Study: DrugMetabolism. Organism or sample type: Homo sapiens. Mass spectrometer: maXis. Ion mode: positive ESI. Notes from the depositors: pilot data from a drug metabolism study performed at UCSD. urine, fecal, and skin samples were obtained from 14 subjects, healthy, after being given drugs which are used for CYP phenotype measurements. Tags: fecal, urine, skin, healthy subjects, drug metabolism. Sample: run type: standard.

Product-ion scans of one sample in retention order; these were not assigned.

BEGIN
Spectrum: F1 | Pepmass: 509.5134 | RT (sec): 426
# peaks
• 198.866 → 69
• 216.928 → 34
• 254.247 → 34
• 255.251 → 43
• 271.279 → 75
• 281.847 → 32
• 282.280 → 100
• 283.281 → 43
• 309.322 → 44
• 327.328 → 32
END

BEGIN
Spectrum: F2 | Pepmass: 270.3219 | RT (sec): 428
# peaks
• 80.946 → 95
• 133.985 → 62
• 153.095 → 100
• 208.892 → 81
END

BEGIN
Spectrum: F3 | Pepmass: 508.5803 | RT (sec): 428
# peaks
• 80.947 → 16
• 117.990 → 7
• 230.092 → 7
• 249.921 → 6
• 253.267 → 6
• 267.050 → 9
• 309.189 → 6
• 334.865 → 6
• 438.902 → 7
• 508.581 → 100
END

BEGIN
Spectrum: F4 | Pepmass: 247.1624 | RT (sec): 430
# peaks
• 80.947 → 12
• 124.087 → 100
• 127.113 → 4
• 136.974 → 5
• 145.023 → 4
• 181.977 → 5
• 189.108 → 4
END

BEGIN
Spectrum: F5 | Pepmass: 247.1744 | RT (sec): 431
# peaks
• 80.949 → 10
• 124.087 → 100
• 129.942 → 4
• 148.087 → 21
• 189.113 → 11
• 190.100 → 6
• 206.144 → 5
END

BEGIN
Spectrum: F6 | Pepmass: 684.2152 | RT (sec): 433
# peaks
• 123.087 → 53
• 283.842 → 40
• 356.072 → 67
• 361.028 → 55
• 398.838 → 42
• 429.114 → 61
• 643.006 → 61
• 681.888 → 57
• 682.627 → 56
• 684.208 → 100
END

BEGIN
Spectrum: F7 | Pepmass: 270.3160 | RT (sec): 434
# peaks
• 80.946 → 9
• 82.945 → 11
• 119.085 → 9
• 136.050 → 8
• 138.051 → 10
• 158.965 → 9
• 184.208 → 9
• 187.231 → 9
• 211.942 → 6
• 270.319 → 100
END

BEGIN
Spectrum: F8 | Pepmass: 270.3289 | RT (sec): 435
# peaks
• 80.948 → 100
• 98.910 → 40
• 118.971 → 42
• 134.960 → 43
• 135.004 → 42
• 184.204 → 35
• 186.222 → 43
• 210.972 → 54
• 213.014 → 68
• 214.215 → 51
END

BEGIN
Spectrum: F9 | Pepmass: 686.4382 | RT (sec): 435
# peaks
• 141.957 → 16
• 187.899 → 14
• 278.920 → 14
• 296.119 → 15
• 322.815 → 14
• 429.092 → 31
• 646.999 → 15
• 669.062 → 13
• 683.359 → 21
• 686.440 → 100
END

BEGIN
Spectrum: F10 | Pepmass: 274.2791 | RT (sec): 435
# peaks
• 80.945 → 12
• 86.064 → 13
• 90.977 → 10
• 107.965 → 7
• 150.075 → 11
• 156.987 → 7
• 170.962 → 8
• 215.141 → 10
• 254.251 → 6
• 274.277 → 100
END

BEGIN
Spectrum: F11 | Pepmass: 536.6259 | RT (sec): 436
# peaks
• 80.950 → 60
• 192.058 → 46
• 208.891 → 47
• 216.931 → 41
• 233.141 → 43
• 282.287 → 100
• 284.330 → 71
• 413.112 → 34
• 507.798 → 36
• 534.593 → 41
END

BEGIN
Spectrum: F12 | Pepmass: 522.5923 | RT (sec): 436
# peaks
• 98.920 → 9
• 279.152 → 8
• 284.334 → 9
• 298.986 → 9
• 328.855 → 9
• 369.798 → 9
• 390.982 → 9
• 439.773 → 11
• 507.417 → 16
• 522.594 → 100
END

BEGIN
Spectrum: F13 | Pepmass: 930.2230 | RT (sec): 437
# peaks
• 256.824 → 19
• 335.868 → 19
• 373.083 → 17
• 432.084 → 23
• 483.345 → 23
• 722.834 → 17
• 773.646 → 27
• 878.569 → 24
• 928.135 → 20
• 930.220 → 100
END

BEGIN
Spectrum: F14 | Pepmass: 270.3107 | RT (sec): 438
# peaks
• 80.948 → 81
• 82.943 → 68
• 124.085 → 74
• 132.984 → 60
• 136.048 → 100
• 153.094 → 72
• 185.208 → 70
• 187.230 → 96
• 213.008 → 74
• 231.046 → 77
END

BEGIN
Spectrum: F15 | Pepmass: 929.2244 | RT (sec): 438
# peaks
• 122.935 → 6
• 225.044 → 7
• 255.931 → 7
• 286.083 → 6
• 372.102 → 11
• 373.093 → 6
• 447.117 → 13
• 818.989 → 5
• 879.944 → 6
• 929.226 → 100
END

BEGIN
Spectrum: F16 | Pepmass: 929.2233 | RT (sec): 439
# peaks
• 218.922 → 9
• 355.074 → 8
• 359.025 → 8
• 390.935 → 6
• 391.801 → 7
• 448.131 → 6
• 480.170 → 6
• 879.768 → 7
• 884.037 → 7
• 929.228 → 100
END

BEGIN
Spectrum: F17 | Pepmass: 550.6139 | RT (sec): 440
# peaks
• 242.844 → 19
• 267.059 → 21
• 278.810 → 21
• 296.334 → 24
• 298.353 → 100
• 299.352 → 99
• 301.360 → 25
• 329.073 → 19
• 382.335 → 22
• 410.178 → 22
END

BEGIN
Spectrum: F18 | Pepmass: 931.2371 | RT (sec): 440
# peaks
• 149.052 → 10
• 305.020 → 8
• 349.837 → 9
• 360.760 → 8
• 410.951 → 10
• 467.242 → 13
• 674.594 → 9
• 915.289 → 9
• 929.227 → 100
• 931.224 → 73
END

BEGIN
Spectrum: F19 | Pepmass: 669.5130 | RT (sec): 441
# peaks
• 80.946 → 21
• 311.299 → 32
• 324.837 → 14
• 334.847 → 17
• 339.225 → 32
• 416.247 → 16
• 507.412 → 19
• 508.415 → 30
• 666.625 → 28
• 669.521 → 100
END

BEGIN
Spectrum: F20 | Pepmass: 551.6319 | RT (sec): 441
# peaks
• 149.043 → 3
• 216.921 → 3
• 263.950 → 4
• 291.909 → 3
• 298.347 → 26
• 467.907 → 3
• 485.772 → 3
• 518.291 → 3
• 549.612 → 4
• 551.631 → 100
END

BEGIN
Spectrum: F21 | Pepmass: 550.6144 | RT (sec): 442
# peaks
• 196.868 → 14
• 262.943 → 14
• 265.017 → 11
• 296.330 → 19
• 298.257 → 14
• 298.348 → 100
• 299.353 → 15
• 468.980 → 14
• 479.226 → 12
• 534.749 → 16
END

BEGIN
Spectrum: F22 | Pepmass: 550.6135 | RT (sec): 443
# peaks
• 90.975 → 17
• 117.959 → 17
• 206.894 → 20
• 242.988 → 23
• 266.994 → 20
• 298.346 → 100
• 299.355 → 31
• 304.999 → 27
• 307.882 → 18
• 318.901 → 18
END

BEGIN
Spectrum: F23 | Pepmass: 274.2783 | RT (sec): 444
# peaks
• 80.945 → 29
• 90.977 → 9
• 107.965 → 10
• 219.056 → 9
• 248.177 → 9
• 274.275 → 100
END

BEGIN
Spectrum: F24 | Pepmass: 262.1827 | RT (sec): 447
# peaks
• 123.066 → 6
• 126.024 → 5
• 147.080 → 5
• 204.013 → 4
• 206.119 → 6
• 244.108 → 10
• 245.156 → 12
• 262.182 → 100
END

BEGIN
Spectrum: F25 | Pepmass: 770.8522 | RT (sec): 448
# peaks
• 90.974 → 8
• 133.997 → 11
• 158.965 → 35
• 226.953 → 100
• 253.979 → 8
• 294.938 → 10
• 342.096 → 8
• 362.929 → 17
• 378.826 → 9
• 430.921 → 20
END

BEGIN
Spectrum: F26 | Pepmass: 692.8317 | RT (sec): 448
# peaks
• 158.964 → 20
• 216.924 → 66
• 226.953 → 100
• 420.883 → 26
• 430.923 → 22
• 439.315 → 22
• 636.028 → 25
• 675.608 → 27
• 676.598 → 28
• 678.597 → 18
END

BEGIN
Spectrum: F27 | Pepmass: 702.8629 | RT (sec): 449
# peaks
• 90.977 → 10
• 158.963 → 17
• 226.954 → 100
• 243.953 → 8
• 294.942 → 8
• 362.933 → 36
• 427.875 → 8
• 430.913 → 38
• 498.909 → 10
• 566.890 → 7
END

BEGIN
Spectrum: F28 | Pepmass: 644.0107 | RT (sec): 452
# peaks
• 149.044 → 8
• 188.921 → 10
• 214.917 → 13
• 283.142 → 8
• 284.901 → 8
• 308.939 → 9
• 329.860 → 8
• 421.789 → 10
• 583.839 → 7
• 644.005 → 100
END

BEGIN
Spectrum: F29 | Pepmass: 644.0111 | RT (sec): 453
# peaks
• 220.864 → 12
• 240.915 → 10
• 393.772 → 13
• 396.839 → 10
• 452.690 → 12
• 478.743 → 11
• 496.720 → 10
• 538.024 → 16
• 600.658 → 10
• 644.009 → 100
END

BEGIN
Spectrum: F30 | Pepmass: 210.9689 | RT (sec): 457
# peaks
• 108.914 → 8
• 125.986 → 18
• 137.006 → 9
• 150.938 → 100
• 152.934 → 10
• 168.947 → 44
• 178.962 → 8
• 180.019 → 12
• 193.002 → 18
• 198.939 → 12
END
